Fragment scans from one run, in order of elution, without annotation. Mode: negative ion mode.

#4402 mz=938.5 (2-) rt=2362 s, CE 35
758.8   4; 879.8   6; 894.8   39; 895.7   5; 901.9   13; 902.7   2; 907.7   5; 908.5   2; 914.9   1; 916.8   100; 917.6   14; 920.7   2; 923.5   7; 924.3   7

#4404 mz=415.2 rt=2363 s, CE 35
300.2   100; 371.3   7; 397.1   1

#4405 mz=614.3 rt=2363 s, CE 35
356.3   11; 452.4   16; 453.5   7; 470.5   62; 494.3   16; 524.4   100; 536.4   5; 548.3   10; 554.3   29; 568.3   10; 570.4   5; 578.2   10; 596.2   28; 597.3   11

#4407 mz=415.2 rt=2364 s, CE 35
300.2   100; 371.4   8

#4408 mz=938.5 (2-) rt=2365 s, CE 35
758.7   5; 759.7   3; 836.5   2; 879.8   9; 885.4   2; 894.5   19; 895.2   49; 901.7   17; 902.6   5; 907.7   16; 908.5   3; 916.5   92; 917.2   100; 923.8   26

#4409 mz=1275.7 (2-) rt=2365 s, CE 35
983.5   3; 1005.1   5; 1209.7   4; 1222.9   16; 1229.4   4; 1231.6   12; 1232.3   13; 1234.5   3; 1238.9   4; 1244.6   17; 1245.2   13; 1251.9   3; 1253.9   100; 1257.9   3

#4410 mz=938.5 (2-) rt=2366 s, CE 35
737.2   3; 758.7   2; 879.5   4; 885.6   2; 894.7   37; 901.4   9; 902.1   7; 907.8   12; 914.5   2; 916.1   4; 916.8   100; 920.7   3; 923.7   10; 1377.2   2

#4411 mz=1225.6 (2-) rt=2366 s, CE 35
974.8   14; 992.7   8; 997.0   5; 1014.8   12; 1037.1   5; 1172.5   6; 1173.1   17; 1181.9   41; 1186.5   6; 1194.6   48; 1195.2   59; 1203.6   100; 1204.2   96; 1207.9   11

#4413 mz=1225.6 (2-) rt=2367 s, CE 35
974.5   4; 996.6   3; 1014.7   8; 1037.3   3; 1172.9   11; 1181.6   19; 1182.2   8; 1194.8   59; 1195.7   4; 1203.8   100; 1204.7   5; 1207.4   4; 1208.4   7; 1987.6   4

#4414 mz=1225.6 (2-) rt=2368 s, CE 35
996.8   4; 1014.9   11; 1023.8   4; 1036.9   9; 1172.9   15; 1173.6   8; 1181.5   8; 1182.4   15; 1186.0   5; 1195.0   70; 1195.7   20; 1203.6   50; 1204.3   100; 1208.3   10

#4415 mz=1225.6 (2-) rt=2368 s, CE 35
974.6   5; 992.5   7; 996.8   4; 1014.5   8; 1036.4   3; 1172.5   15; 1181.5   26; 1194.7   77; 1195.7   3; 1203.5   100; 1204.2   7; 1207.4   12; 1210.7   3; 1309.9   3

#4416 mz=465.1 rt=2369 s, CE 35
165.1   5; 265.2   57; 289.0   2; 365.1   100; 369.3   1; 427.7   2; 437.2   1

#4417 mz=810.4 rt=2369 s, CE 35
463.4   3; 481.4   6; 499.3   8; 568.5   9; 578.4   6; 596.4   21; 695.4   4; 748.5   4; 774.5   34; 775.6   3; 780.4   5; 792.4   100; 793.4   5; 801.0   5

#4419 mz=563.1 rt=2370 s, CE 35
353.2   46; 365.2   5; 383.2   43; 413.1   11; 425.1   8; 443.1   100; 444.3   5; 473.2   96; 474.3   9; 485.2   11; 503.2   66; 533.2   7; 545.3   30; 546.1   5

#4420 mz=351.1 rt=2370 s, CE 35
101.1   2; 112.9   11; 175.0   5; 205.1   2; 231.0   11; 249.1   100; 267.2   23; 291.2   2; 314.0   2; 315.4   4; 316.2   1; 323.0   1; 333.1   25; 334.0   2

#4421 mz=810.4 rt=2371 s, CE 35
255.2   6; 463.3   4; 481.4   9; 482.5   3; 499.3   9; 568.5   9; 596.2   27; 679.4   3; 681.1   2; 765.6   3; 774.4   43; 775.5   4; 792.4   100; 793.5   7

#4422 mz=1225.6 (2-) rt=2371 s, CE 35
974.9   7; 983.6   4; 1014.5   10; 1015.2   4; 1036.6   4; 1172.9   15; 1181.8   20; 1194.9   58; 1195.7   6; 1203.9   100; 1204.8   5; 1207.5   9; 1208.4   4; 1981.2   7

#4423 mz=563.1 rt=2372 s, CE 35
353.2   32; 354.2   7; 383.2   32; 384.3   12; 413.2   6; 425.3   6; 443.2   100; 444.2   22; 473.2   98; 474.2   31; 485.2   7; 503.2   47; 504.3   13; 545.2   22

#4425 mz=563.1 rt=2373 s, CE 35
353.2   41; 383.2   40; 413.1   9; 425.1   13; 443.2   100; 444.2   3; 455.2   6; 473.2   89; 474.2   7; 485.3   4; 503.2   52; 515.3   4; 527.2   5; 545.2   25

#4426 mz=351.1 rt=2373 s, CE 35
100.9   3; 113.0   8; 175.0   3; 231.0   7; 249.1   100; 267.2   20; 305.0   1; 307.3   1; 308.1   1; 315.2   2; 333.1   23

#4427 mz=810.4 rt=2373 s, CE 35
255.1   6; 438.2   3; 481.4   9; 499.5   12; 566.5   3; 568.4   6; 578.4   3; 596.3   30; 677.6   3; 679.5   3; 695.4   4; 774.4   48; 792.4   100; 793.1   3

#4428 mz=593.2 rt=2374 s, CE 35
383.2   35; 384.0   3; 413.3   36; 443.2   4; 455.2   12; 473.2   100; 474.3   7; 503.2   45; 504.3   5; 515.2   7; 533.2   29; 557.3   4; 563.4   4; 575.3   12

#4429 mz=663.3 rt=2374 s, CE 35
239.1   5; 241.1   6; 258.3   4; 291.2   100; 371.4   5; 516.1   9; 613.9   9; 615.3   5; 617.0   6; 619.3   6; 630.9   4; 633.3   8; 645.3   38; 654.2   14

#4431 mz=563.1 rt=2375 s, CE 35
353.1   38; 354.3   3; 383.1   30; 413.1   8; 425.3   8; 443.2   100; 444.3   7; 455.3   5; 473.2   86; 474.2   3; 485.2   8; 503.2   34; 527.3   5; 545.2   25

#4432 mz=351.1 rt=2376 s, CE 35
101.0   2; 113.0   9; 156.9   1; 174.9   3; 205.1   1; 223.1   2; 231.1   9; 249.1   100; 267.1   24; 290.5   2; 291.2   2; 305.0   2; 316.0   1; 333.2   18

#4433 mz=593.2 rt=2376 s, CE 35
383.2   37; 413.2   24; 443.3   6; 455.1   8; 463.5   2; 473.2   100; 474.3   6; 503.2   53; 515.3   3; 533.2   34; 545.1   3; 563.2   3; 574.7   6; 575.4   14

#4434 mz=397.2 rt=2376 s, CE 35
261.3   1; 335.3   100; 353.3   5; 361.3   3; 379.3   90

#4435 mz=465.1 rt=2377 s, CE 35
165.1   8; 265.1   52; 365.1   100; 374.9   1; 411.2   1; 419.2   3

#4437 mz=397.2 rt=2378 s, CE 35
261.2   2; 335.2   100; 353.3   4; 361.3   5; 379.3   87

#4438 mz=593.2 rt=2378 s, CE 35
383.2   40; 395.2   3; 413.3   40; 425.2   3; 455.3   16; 473.2   100; 474.1   5; 503.2   54; 515.1   6; 533.3   27; 549.5   3; 557.4   4; 574.3   3; 575.3   13

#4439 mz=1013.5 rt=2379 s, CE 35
565.2   1; 757.4   2; 769.4   19; 770.0   1; 781.4   4; 799.4   100; 809.5   4; 879.6   2; 897.4   2; 967.1   2; 969.4   2; 982.2   4; 983.5   9; 995.4   6

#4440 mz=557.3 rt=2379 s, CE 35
295.3   2; 313.2   8; 343.2   1; 470.4   13; 495.5   5; 509.4   2; 511.1   1; 513.4   7; 520.7   1; 527.4   100; 528.5   7; 535.0   1; 539.4   8; 540.2   1

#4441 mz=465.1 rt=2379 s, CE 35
165.0   5; 265.2   58; 289.2   3; 365.1   100; 375.4   1; 419.3   2; 421.0   1; 427.1   1; 447.0   3

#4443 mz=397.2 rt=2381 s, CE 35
261.1   2; 273.2   1; 335.2   100; 353.3   6; 361.3   5; 379.3   92

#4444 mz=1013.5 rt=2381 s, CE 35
437.4   1; 565.4   1; 615.5   1; 765.5   1; 769.3   22; 781.5   7; 799.4   100; 809.5   4; 897.3   2; 983.4   10; 991.6   1; 995.3   7; 996.6   1

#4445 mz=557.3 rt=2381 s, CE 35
295.3   2; 313.4   7; 339.3   2; 373.4   2; 452.2   1; 470.5   12; 495.4   7; 513.4   5; 519.9   2; 527.4   100; 528.4   5; 535.1   4; 539.3   9; 541.9   3

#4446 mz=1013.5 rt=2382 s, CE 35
769.5   5; 770.5   20; 781.5   3; 782.5   4; 799.4   30; 800.5   100; 810.3   7; 898.6   2; 924.6   2; 948.3   2; 970.5   3; 983.4   2; 984.5   11; 996.2   9

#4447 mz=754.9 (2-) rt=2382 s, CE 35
547.4   32; 618.1   51; 624.1   22; 630.1   19; 632.9   84; 633.5   52; 682.0   56; 688.2   32; 697.0   26; 740.1   100; 745.7   19; 1236.6   18; 1364.4   27; 1365.6   18

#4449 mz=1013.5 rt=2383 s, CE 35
595.3   1; 765.5   2; 769.4   20; 781.5   6; 799.5   100; 809.4   4; 879.5   1; 897.2   1; 983.5   10; 995.3   5

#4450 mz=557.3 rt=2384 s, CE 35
295.4   2; 313.2   7; 343.3   2; 470.4   14; 495.4   8; 509.3   1; 513.2   4; 519.3   1; 520.3   2; 527.4   100; 528.4   6; 535.1   7; 539.4   9; 541.8   2

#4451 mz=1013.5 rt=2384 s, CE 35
766.4   3; 769.4   10; 770.4   27; 781.1   4; 782.5   4; 799.4   53; 800.4   100; 809.3   3; 898.6   3; 983.5   3; 984.4   10; 991.9   5; 995.7   5; 996.6   9

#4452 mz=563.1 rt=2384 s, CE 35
353.2   28; 354.2   7; 383.1   26; 384.2   6; 413.1   4; 443.2   100; 444.3   21; 455.2   10; 473.2   75; 474.2   18; 503.2   23; 504.2   6; 545.2   18; 546.3   6

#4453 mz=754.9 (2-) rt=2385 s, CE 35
562.7   9; 568.9   9; 617.9   12; 632.9   100; 681.9   28; 682.6   18; 718.3   12; 732.7   19; 736.5   12; 739.8   24; 740.4   39; 1296.6   13; 1364.6   24; 1365.6   10

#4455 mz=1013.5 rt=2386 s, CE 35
685.4   2; 769.4   9; 770.5   16; 782.5   6; 799.4   52; 800.5   100; 810.5   2; 897.7   2; 908.8   2; 969.4   2; 975.3   3; 983.6   4; 984.6   7; 996.2   13

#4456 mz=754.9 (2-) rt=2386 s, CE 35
611.5   25; 618.0   27; 633.1   100; 659.9   15; 681.8   30; 682.4   16; 697.3   24; 717.9   22; 737.4   13; 739.9   46; 740.6   23; 826.5   15; 1364.6   26; 1365.7   14

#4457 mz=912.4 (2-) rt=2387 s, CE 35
728.5   51; 741.7   27; 750.6   66; 867.5   14; 868.5   23; 875.5   17; 881.5   23; 882.2   14; 888.4   35; 889.0   13; 890.4   100; 891.1   62; 894.4   21; 897.5   19

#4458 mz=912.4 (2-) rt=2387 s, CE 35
728.5   23; 742.4   6; 750.4   43; 807.9   13; 831.8   8; 868.6   23; 881.8   21; 886.4   7; 888.5   6; 889.3   7; 890.8   100; 894.8   21; 897.4   19; 898.1   14

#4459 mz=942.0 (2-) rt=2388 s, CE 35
776.3   25; 777.4   10; 873.0   6; 911.2   100; 912.1   12; 918.4   6; 920.0   22; 920.6   29; 924.3   13; 927.0   6; 933.0   20; 1045.5   29; 1046.6   9; 1089.6   11

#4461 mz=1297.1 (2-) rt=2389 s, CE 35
1121.1   6; 1130.1   9; 1145.1   43; 1167.1   37; 1202.0   7; 1224.2   6; 1251.3   10; 1252.6   6; 1260.1   14; 1265.0   9; 1266.1   38; 1275.1   100; 1278.7   10; 1282.2   18

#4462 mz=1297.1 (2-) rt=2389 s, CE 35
1057.2   6; 1121.3   6; 1130.3   14; 1136.3   11; 1145.3   66; 1152.0   8; 1158.2   11; 1167.3   54; 1224.1   7; 1260.3   19; 1266.4   48; 1273.7   14; 1275.4   100; 1282.4   32

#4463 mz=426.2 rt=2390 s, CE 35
125.1   15; 169.0   4; 180.0   5; 201.1   100; 224.1   5; 242.1   6; 264.7   2; 326.0   3; 334.7   2; 339.2   2; 367.2   20; 382.3   4; 390.0   3; 408.2   3

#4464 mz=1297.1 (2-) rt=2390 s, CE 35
1130.6   9; 1136.4   10; 1145.6   48; 1146.4   15; 1152.8   9; 1167.6   22; 1176.8   12; 1224.2   9; 1260.6   10; 1266.5   12; 1267.2   8; 1274.1   12; 1275.7   100; 1282.6   27

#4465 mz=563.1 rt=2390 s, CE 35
353.2   41; 354.3   9; 383.2   25; 384.1   10; 425.2   6; 443.2   100; 444.2   32; 455.1   17; 473.2   93; 474.3   22; 485.2   7; 503.2   21; 545.3   20; 546.2   6

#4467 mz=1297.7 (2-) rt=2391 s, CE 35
1130.4   19; 1136.3   9; 1145.3   59; 1158.7   7; 1167.3   53; 1251.6   8; 1260.6   14; 1266.1   18; 1266.7   23; 1275.3   100; 1279.7   9; 1281.9   15; 1282.7   12; 1500.8   7

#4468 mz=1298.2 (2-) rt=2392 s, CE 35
1136.7   25; 1145.4   79; 1146.2   22; 1152.4   16; 1167.4   77; 1168.2   18; 1266.4   46; 1267.2   24; 1273.7   25; 1275.4   100; 1276.1   52; 1279.3   15; 1282.9   36; 1945.8   21

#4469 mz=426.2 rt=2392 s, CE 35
125.1   20; 169.1   3; 180.1   5; 201.1   100; 224.2   9; 242.0   8; 350.2   2; 353.8   2; 367.3   18; 382.2   2; 383.3   2; 394.3   2; 408.4   2; 409.1   2

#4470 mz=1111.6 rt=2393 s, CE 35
542.4   5; 599.4   5; 851.5   4; 869.5   7; 996.8   4; 1031.5   4; 1037.7   4; 1049.6   78; 1067.5   100; 1078.2   4; 1081.0   4; 1081.7   17; 1092.3   4; 1093.6   98

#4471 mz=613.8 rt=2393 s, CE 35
353.1   23; 403.1   22; 498.4   17; 499.2   15; 524.4   33; 534.3   16; 550.5   19; 569.2   64; 576.2   17; 578.5   16; 584.6   32; 595.6   100; 596.6   58; 604.4   20

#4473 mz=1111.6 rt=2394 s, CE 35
599.5   3; 643.4   3; 869.5   3; 972.5   2; 996.6   4; 1021.5   3; 1034.2   2; 1037.5   6; 1049.6   48; 1067.6   100; 1075.4   4; 1081.5   8; 1093.6   64; 1094.2   2

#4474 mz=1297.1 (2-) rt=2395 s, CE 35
1130.3   9; 1136.1   12; 1145.4   52; 1158.1   11; 1167.3   37; 1202.1   8; 1224.2   13; 1260.1   14; 1266.3   42; 1275.3   100; 1282.4   18; 1940.8   45; 1956.7   12; 1998.2   26

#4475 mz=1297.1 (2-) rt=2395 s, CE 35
1136.4   9; 1145.3   56; 1146.1   26; 1158.4   19; 1167.3   41; 1168.0   20; 1224.4   11; 1252.1   10; 1260.5   15; 1266.6   44; 1275.0   8; 1275.8   100; 1279.7   17; 1282.5   24

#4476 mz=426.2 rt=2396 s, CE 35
123.0   5; 125.1   17; 169.1   2; 180.0   5; 201.1   100; 224.1   9; 239.0   4; 242.2   3; 310.4   5; 328.2   3; 367.2   26; 382.6   3; 390.1   9; 408.3   8

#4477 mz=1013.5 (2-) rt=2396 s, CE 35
799.5   27; 912.7   15; 967.8   17; 976.8   15; 982.4   18; 983.3   26; 989.5   26; 990.2   24; 991.8   100; 992.5   13; 995.6   33; 996.4   20; 998.5   22; 1501.5   19

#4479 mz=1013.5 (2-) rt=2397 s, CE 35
525.3   12; 799.4   14; 904.3   16; 912.7   11; 952.7   12; 982.6   45; 983.5   19; 989.8   51; 991.8   100; 995.7   43; 996.7   13; 998.7   41; 1501.6   22; 1502.6   20

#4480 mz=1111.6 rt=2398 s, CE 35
542.3   4; 859.2   5; 949.0   3; 971.3   3; 1019.6   4; 1027.2   3; 1045.0   5; 1049.6   66; 1067.7   100; 1075.5   9; 1081.1   7; 1081.8   6; 1089.2   5; 1093.5   98

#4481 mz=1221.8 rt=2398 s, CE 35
1038.2   3; 1139.9   2; 1143.4   1; 1150.0   1; 1170.8   3; 1177.5   4; 1184.5   2; 1185.7   2; 1190.5   1; 1191.8   100; 1197.6   2; 1199.0   11; 1199.7   5; 1203.5   3

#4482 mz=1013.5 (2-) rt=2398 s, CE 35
525.4   10; 904.5   13; 953.7   13; 962.6   10; 982.6   10; 983.6   27; 984.3   23; 990.7   43; 992.6   100; 996.4   28; 997.1   30; 999.7   39; 1503.7   12; 1964.9   21

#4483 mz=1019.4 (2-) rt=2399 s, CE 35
891.9   4; 913.4   4; 966.5   13; 967.6   4; 975.5   5; 984.4   6; 988.8   20; 992.3   5; 997.5   100; 1000.6   6; 1001.4   6; 1010.4   10; 1959.1   17; 1970.4   11

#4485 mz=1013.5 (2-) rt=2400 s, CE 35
799.4   12; 912.8   14; 961.8   10; 967.7   11; 981.0   11; 982.5   26; 983.3   17; 989.8   46; 991.8   100; 995.7   34; 996.5   18; 998.5   27; 1501.6   19; 1998.4   12

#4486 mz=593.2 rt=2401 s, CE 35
383.2   36; 413.2   24; 455.2   2; 473.2   100; 474.2   9; 485.3   6; 503.2   81; 504.2   5; 515.3   5; 517.3   2; 533.2   9; 557.0   2; 562.4   2; 575.3   13

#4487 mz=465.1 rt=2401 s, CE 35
165.0   6; 265.2   63; 365.2   100; 419.1   2; 421.2   2; 427.3   2; 446.9   2

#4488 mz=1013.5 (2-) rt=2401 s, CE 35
913.5   18; 953.7   19; 974.7   14; 977.7   18; 982.0   14; 983.7   63; 990.4   55; 992.5   100; 993.2   16; 996.7   38; 997.4   15; 999.5   27; 1502.5   19; 1503.5   25

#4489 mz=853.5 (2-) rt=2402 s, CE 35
669.5   21; 778.3   9; 787.5   27; 800.5   13; 809.5   58; 810.1   17; 822.3   8; 831.4   100; 832.0   21; 835.5   10; 836.6   7; 839.5   5; 949.2   7; 993.4   9

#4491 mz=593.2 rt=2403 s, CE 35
383.2   35; 384.2   3; 413.2   17; 443.1   2; 455.3   2; 473.2   100; 474.2   9; 485.2   7; 503.1   89; 504.3   8; 515.3   5; 533.3   11; 557.4   4; 575.3   20

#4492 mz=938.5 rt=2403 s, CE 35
538.3   1; 590.5   1; 634.5   13; 651.3   3; 709.3   1; 848.6   1; 876.4   4; 893.2   1; 894.4   100; 895.1   1; 907.8   1; 908.6   1; 916.1   1; 920.4   8

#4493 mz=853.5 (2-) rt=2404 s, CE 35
669.3   18; 705.0   3; 778.5   9; 787.6   16; 789.7   5; 800.2   6; 809.4   52; 822.4   10; 831.3   100; 835.1   13; 949.7   10; 993.3   8; 1037.4   4; 1347.1   3

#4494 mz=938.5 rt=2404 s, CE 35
538.5   2; 634.4   2; 635.4   8; 710.4   2; 849.4   2; 858.0   2; 876.7   2; 877.5   6; 894.4   20; 895.4   100; 909.4   3; 917.0   2; 921.3   7; 922.8   2

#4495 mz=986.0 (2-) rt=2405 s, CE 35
895.8   13; 905.0   41; 926.1   5; 941.0   45; 954.4   4; 955.3   5; 956.0   11; 962.2   5; 963.8   6; 967.4   9; 970.2   5; 1183.6   8; 1332.4   5; 1944.6   100

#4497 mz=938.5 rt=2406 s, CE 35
469.3   2; 471.4   2; 538.5   2; 632.3   1; 634.4   10; 651.4   2; 708.9   2; 713.3   2; 876.4   3; 894.4   100; 907.5   2; 908.5   1; 920.4   5

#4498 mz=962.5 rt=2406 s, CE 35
510.2   4; 607.4   14; 625.6   7; 704.5   16; 705.5   5; 722.4   100; 723.5   28; 786.5   24; 787.6   4; 883.4   53; 884.5   11; 930.8   3; 941.3   5; 944.4   20

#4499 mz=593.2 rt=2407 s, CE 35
383.2   44; 384.3   4; 413.2   20; 443.2   3; 455.3   3; 473.2   88; 474.3   6; 485.2   10; 503.2   100; 504.2   8; 515.3   7; 533.3   12; 557.2   3; 575.1   17

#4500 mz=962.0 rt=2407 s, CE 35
510.5   7; 607.3   9; 625.4   7; 704.5   14; 722.4   100; 723.4   10; 786.6   24; 883.4   51; 884.4   7; 895.1   3; 931.1   5; 938.0   3; 943.8   7; 946.6   3

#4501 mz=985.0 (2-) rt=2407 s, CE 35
662.0   5; 883.6   17; 905.1   45; 926.0   22; 927.5   6; 932.3   7; 941.0   100; 945.6   5; 946.4   13; 955.1   8; 956.0   24; 962.2   16; 967.4   20; 970.7   13

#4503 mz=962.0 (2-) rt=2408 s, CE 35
607.5   12; 704.4   18; 722.4   100; 723.4   21; 786.5   25; 787.5   8; 883.4   48; 884.6   20; 944.2   15; 1022.4   18; 1040.5   7; 1165.5   13; 1183.5   55; 1184.5   31

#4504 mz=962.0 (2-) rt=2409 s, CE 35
607.4   13; 704.4   16; 722.4   100; 723.5   7; 786.5   28; 883.3   51; 939.6   10; 944.0   19; 1022.5   19; 1119.4   5; 1165.7   18; 1166.7   5; 1183.6   68; 1184.6   8

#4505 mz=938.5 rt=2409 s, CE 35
469.5   1; 471.3   2; 513.2   2; 632.4   1; 634.4   8; 708.4   1; 709.4   2; 713.4   1; 876.3   4; 894.5   100; 907.5   1; 908.5   2; 920.5   6

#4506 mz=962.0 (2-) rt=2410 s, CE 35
704.3   19; 705.4   12; 722.4   100; 723.4   75; 786.5   20; 787.6   14; 883.4   38; 884.4   41; 944.7   18; 1023.5   17; 1166.6   20; 1183.5   43; 1184.6   68; 1185.6   20

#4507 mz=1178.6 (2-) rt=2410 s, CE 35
821.1   13; 1033.7   5; 1129.5   5; 1138.2   3; 1139.1   3; 1147.8   100; 1154.8   28; 1160.8   65; 1161.8   5; 1209.7   4; 1501.7   4; 1502.7   4; 1970.7   24; 1971.9   14

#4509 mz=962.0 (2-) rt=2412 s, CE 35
607.4   17; 704.4   18; 722.4   100; 723.4   31; 786.5   34; 787.6   11; 883.4   57; 884.5   18; 944.3   18; 1022.5   16; 1023.5   6; 1165.5   16; 1183.5   75; 1184.7   24

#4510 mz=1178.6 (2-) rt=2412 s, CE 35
821.2   9; 887.0   4; 1132.7   6; 1147.8   100; 1152.3   5; 1154.4   17; 1155.2   15; 1156.3   5; 1160.5   35; 1161.2   47; 1209.6   5; 1501.5   7; 1970.8   27; 1971.9   14

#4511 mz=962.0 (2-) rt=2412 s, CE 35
607.6   8; 704.5   16; 722.3   100; 786.5   28; 883.4   56; 930.5   7; 943.6   11; 944.5   19; 1022.4   17; 1040.6   11; 1119.8   5; 1165.5   16; 1183.6   73; 1184.7   10

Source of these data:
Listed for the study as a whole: food metagenome, blank sample
MS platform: LTQ-FT (Thermo Fisher Scientific)
Sample: organism: food metagenome; food: Bread
Dataset: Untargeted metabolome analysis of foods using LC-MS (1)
